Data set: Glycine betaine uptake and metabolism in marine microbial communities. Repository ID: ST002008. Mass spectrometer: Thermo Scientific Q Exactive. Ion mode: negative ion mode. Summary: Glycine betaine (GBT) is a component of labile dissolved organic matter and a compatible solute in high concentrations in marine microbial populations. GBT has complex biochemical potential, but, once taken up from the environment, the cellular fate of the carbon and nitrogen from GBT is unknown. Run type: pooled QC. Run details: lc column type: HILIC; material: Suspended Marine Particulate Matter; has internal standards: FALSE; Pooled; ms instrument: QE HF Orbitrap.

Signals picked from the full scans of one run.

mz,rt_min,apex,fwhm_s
60.9826,19.56,9.7e5,6
60.9958,19.75,6.6e6,6
90.9701,19.75,1.8e6,36
60.9830,19.77,1.3e6,25
60.9667,19.94,1.3e6,19
61.0002,19.96,1.3e6,8
61.0004,20.04,1.3e6,16
107.0351,20.08,3.7e6,5
83.0238,20.08,2.6e6,5
145.0510,20.08,1.7e6,4
122.0348,20.08,1.2e6,4
131.0353,20.08,1.0e6,5
121.0508,20.08,9.7e5,4
60.9833,20.11,1.2e6,13
60.9831,20.24,1.2e6,11
106.0399,20.26,1.3e7,5
83.0238,20.26,5.9e6,4
109.0395,20.26,5.3e6,4
65.0132,20.26,3.3e6,4
68.0129,20.26,2.6e6,4
91.0289,20.26,2.6e6,5
145.0509,20.26,2.2e6,4
132.0556,20.26,2.1e6,7
66.0085,20.26,2.0e6,4
136.0505,20.26,1.9e6,5
92.0242,20.26,1.7e6,8
148.0506,20.26,1.7e6,5
122.0348,20.26,1.6e6,4
82.0286,20.26,1.3e6,5
134.0349,20.26,1.3e6,5
163.0616,20.26,1.3e6,7
95.0239,20.26,1.2e6,4
107.0239,20.26,1.2e6,4
65.9972,20.26,1.0e6,4
124.0505,20.26,1.0e6,4
108.0191,20.26,9.6e5,4
83.0238,20.37,3.1e6,5
60.9831,20.49,1.3e6,12
90.9701,20.51,1.9e6,66
61.0003,20.59,1.3e6,25
60.9666,20.62,1.6e6,8
60.9829,20.62,1.4e6,8
61.0167,20.62,1.3e6,6
60.9830,20.65,1.1e6,14
61.0004,20.71,1.3e6,26
83.0238,20.73,3.8e6,5
109.0395,20.73,3.4e6,4
107.0351,20.73,3.0e6,5
65.0132,20.73,1.6e6,4
145.0509,20.73,1.5e6,4
92.0241,20.73,1.4e6,4
122.0348,20.73,1.3e6,4
136.0505,20.73,1.3e6,4
163.0616,20.73,1.1e6,4
68.0129,20.74,1.6e6,4
60.9958,20.77,6.0e6,8
61.0166,20.79,9.8e5,9
61.0012,20.82,1.1e6,8
60.9830,20.84,1.2e6,11
60.9666,20.84,1.2e6,12
60.9879,20.88,6.8e6,122
60.9669,20.93,1.4e6,7
60.9829,20.95,1.5e6,8
60.0079,20.96,1.9e6,84
74.9925,20.96,1.9e6,425
61.0005,21.07,1.2e6,23
107.0351,21.18,3.1e6,15
60.9667,21.23,1.2e6,8
62.9960,21.26,6.4e6,24
74.9925,21.39,1.6e6,14
60.9833,21.42,1.2e6,16
109.0395,21.44,2.7e6,29
148.0506,21.44,1.2e6,17
60.9918,21.45,5.8e8,24
60.0079,21.50,1.4e6,17
60.9831,21.50,1.2e6,5
107.0351,21.52,2.9e6,12
109.0395,21.52,2.9e6,5
66.0085,21.55,2.4e6,5
98.0235,21.55,1.9e6,5
122.0348,21.55,1.8e6,5
107.0239,21.55,1.4e6,6
95.0238,21.55,1.3e6,6
90.0085,21.55,1.2e6,5
111.0188,21.55,1.2e6,5
134.0349,21.55,1.1e6,5
125.0345,21.55,1.0e6,6
